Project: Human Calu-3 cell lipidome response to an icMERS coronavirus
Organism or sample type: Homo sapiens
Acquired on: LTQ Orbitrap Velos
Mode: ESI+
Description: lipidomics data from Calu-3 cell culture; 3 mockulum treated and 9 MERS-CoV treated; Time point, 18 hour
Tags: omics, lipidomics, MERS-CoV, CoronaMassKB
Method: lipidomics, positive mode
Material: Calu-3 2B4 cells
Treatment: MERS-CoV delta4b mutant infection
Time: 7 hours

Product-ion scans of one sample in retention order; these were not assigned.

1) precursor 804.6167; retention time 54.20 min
Top, > 50 % at m/z 184.073 621.483.
High, 15–50 % at m/z 605.548 146.981 649.517.
Mid, 4–15 % at m/z 457.201 599.502 745.475 343.192 95.085 313.272.

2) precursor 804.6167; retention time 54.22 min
Top, > 50 % at m/z 605.592 649.567 745.541.
High, 15–50 % at m/z 746.596.
Mid, 4–15 % at m/z 761.468 621.548 619.574 183.972.

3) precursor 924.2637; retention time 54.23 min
Top, > 50 % at m/z 355.069.
High, 15–50 % at m/z 341.016 281.050 285.009 359.027 266.998 286.989.
Mid, 4–15 % at m/z 299.061 429.088 223.063 149.045 225.042 147.065 371.100 221.084 415.029.

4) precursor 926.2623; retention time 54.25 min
Top, > 50 % at m/z 355.069 357.066 356.069 341.016.
High, 15–50 % at m/z 281.050 285.009 266.998 343.016 283.018 342.017 359.027 223.064 299.060 361.024.
Mid, 4–15 % at m/z 149.044 225.043 287.008 147.065.

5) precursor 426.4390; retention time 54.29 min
Top, > 50 % at m/z 296.330 170.190.
High, 15–50 % at m/z 408.454 198.221 268.297.
Mid, 4–15 % at m/z 171.192 208.871 269.235 314.164 146.829 232.841 297.339.

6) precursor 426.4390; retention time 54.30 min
Top, > 50 % at m/z 408.419.
High, 15–50 % at m/z 409.382 296.346.
Mid, 4–15 % at m/z 366.379 391.374 338.389 367.358 259.186 170.186 313.281 368.365 410.403 396.743 189.123.

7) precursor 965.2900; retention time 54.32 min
Top, > 50 % at m/z 947.689 946.840 806.555 704.550.
High, 15–50 % at m/z 938.430 780.442 681.313 945.577 781.679 803.664 807.652 878.552 770.643 930.523 354.115 906.015 904.374 891.801.

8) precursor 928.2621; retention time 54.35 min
Top, > 50 % at m/z 893.134.
High, 15–50 % at m/z 431.087 357.043 430.125 432.116.
Mid, 4–15 % at m/z 355.160 429.144 891.833 356.048 433.110 373.097 447.096 358.065 371.122 372.123 359.132 342.986 505.288.

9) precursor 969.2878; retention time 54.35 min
Top, > 50 % at m/z 806.710 951.881 953.083 828.461.
High, 15–50 % at m/z 937.883 880.440 525.122 959.696 954.193 429.270 909.840 625.295 644.243 707.361 768.735 787.661 329.096 705.197.

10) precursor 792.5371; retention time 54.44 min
Top, > 50 % at m/z 651.558.
High, 15–50 % at m/z 183.997.
Mid, 4–15 % at m/z 607.610.

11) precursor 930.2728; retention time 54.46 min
Top, > 50 % at m/z 895.200.
High, 15–50 % at m/z 431.119 433.105 432.118.

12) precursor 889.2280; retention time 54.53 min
Top, > 50 % at m/z 283.018.
High, 15–50 % at m/z 146.981 284.021.
Mid, 4–15 % at m/z 184.073 203.052 624.501 306.005 602.526 265.006 606.561 599.790 416.733 821.616 744.911.

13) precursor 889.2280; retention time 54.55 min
Top, > 50 % at m/z 807.630 282.923.
High, 15–50 % at m/z 806.699 628.718 871.835.
Mid, 4–15 % at m/z 830.670 829.577 690.773 828.453 606.587 605.642 804.643 801.495 283.943 831.772 870.910 607.623 704.841.

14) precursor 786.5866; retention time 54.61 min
Top, > 50 % at m/z 183.984.
High, 15–50 % at m/z 184.961.
Mid, 4–15 % at m/z 185.968.

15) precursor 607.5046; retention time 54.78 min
Top, > 50 % at m/z 279.258.
Mid, 4–15 % at m/z 589.614 551.429 265.234 309.232 353.395 266.265 299.321 267.230.

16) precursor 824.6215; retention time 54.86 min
Top, > 50 % at m/z 639.676.
High, 15–50 % at m/z 625.631 766.589 742.654 184.028 765.635 806.705.
Mid, 4–15 % at m/z 723.658 726.647 764.751 683.764 185.013 641.435 789.710 807.743 222.029 737.550 786.562.

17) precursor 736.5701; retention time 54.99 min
Top, > 50 % at m/z 184.073.
High, 15–50 % at m/z 185.076.
Mid, 4–15 % at m/z 186.077.

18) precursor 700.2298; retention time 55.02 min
Top, > 50 % at m/z 355.069.
High, 15–50 % at m/z 281.050 341.017 223.063 285.009 266.998 299.061.
Mid, 4–15 % at m/z 359.027 429.087 371.100 149.044 225.042 311.257 207.032.

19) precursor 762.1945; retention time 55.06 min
Top, > 50 % at m/z 184.042 371.144 373.138 355.106 357.133.
High, 15–50 % at m/z 372.136 356.124 431.125 184.997 267.010 447.162.
Mid, 4–15 % at m/z 429.123 268.992 445.165 430.172 446.192 268.024 281.097.

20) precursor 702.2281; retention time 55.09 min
Top, > 50 % at m/z 357.067 355.068 356.069.
High, 15–50 % at m/z 281.050 343.015 223.063 341.016 283.047 266.998 285.009 282.050 342.017 361.025 299.060 268.995 287.006.
Mid, 4–15 % at m/z 359.028 301.057.

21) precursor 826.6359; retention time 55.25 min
Top, > 50 % at m/z 222.013 184.073 627.532.
High, 15–50 % at m/z 605.550 341.304 120.966.
Mid, 4–15 % at m/z 124.036 767.412 643.444 443.251 185.077 203.178 725.503 511.182.

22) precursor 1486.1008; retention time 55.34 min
Top, > 50 % at m/z 768.839 718.668.
High, 15–50 % at m/z 744.774 782.730 742.643.
Mid, 4–15 % at m/z 794.739 743.634 951.983 774.685 756.927 726.986 926.115 467.500 706.846 933.780 667.604 740.626 765.487.

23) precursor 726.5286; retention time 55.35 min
Top, > 50 % at m/z 365.252 364.291.
High, 15–50 % at m/z 366.238 362.307 708.571 707.552 361.274 363.306.
Mid, 4–15 % at m/z 601.543 667.471.

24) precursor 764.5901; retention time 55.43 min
Top, > 50 % at m/z 184.073.
High, 15–50 % at m/z 186.077 185.076.
Mid, 4–15 % at m/z 187.081 124.999.

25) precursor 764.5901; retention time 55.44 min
Top, > 50 % at m/z 184.043.
High, 15–50 % at m/z 185.021 186.022.
Mid, 4–15 % at m/z 705.583 187.033.

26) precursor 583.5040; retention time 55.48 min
Top, > 50 % at m/z 279.226.
High, 15–50 % at m/z 565.537 269.203 491.588.
Mid, 4–15 % at m/z 285.180 203.135 509.524 277.194 261.282 547.529 287.271 267.243 201.159 271.287 135.006 297.315.

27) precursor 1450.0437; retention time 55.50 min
Top, > 50 % at m/z 725.585 724.569 726.582.
High, 15–50 % at m/z 364.253 947.852 948.817 365.279.
Mid, 4–15 % at m/z 361.270 584.677 583.571 946.797 362.281 585.583.

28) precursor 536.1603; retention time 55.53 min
Top, > 50 % at m/z 281.050.
High, 15–50 % at m/z 299.061 415.036 149.045 147.065 341.017.
Mid, 4–15 % at m/z 326.965 221.084 344.975 223.063 359.028.

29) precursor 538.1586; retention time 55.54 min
Top, > 50 % at m/z 521.229.
High, 15–50 % at m/z 505.208.
Mid, 4–15 % at m/z 283.089 520.343 281.104 282.082 504.162.

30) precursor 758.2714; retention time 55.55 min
Top, > 50 % at m/z 183.983 698.553 429.109.
High, 15–50 % at m/z 667.155 633.609 699.634.
Mid, 4–15 % at m/z 355.080 445.224 634.705 574.591 697.594 371.102 612.676.
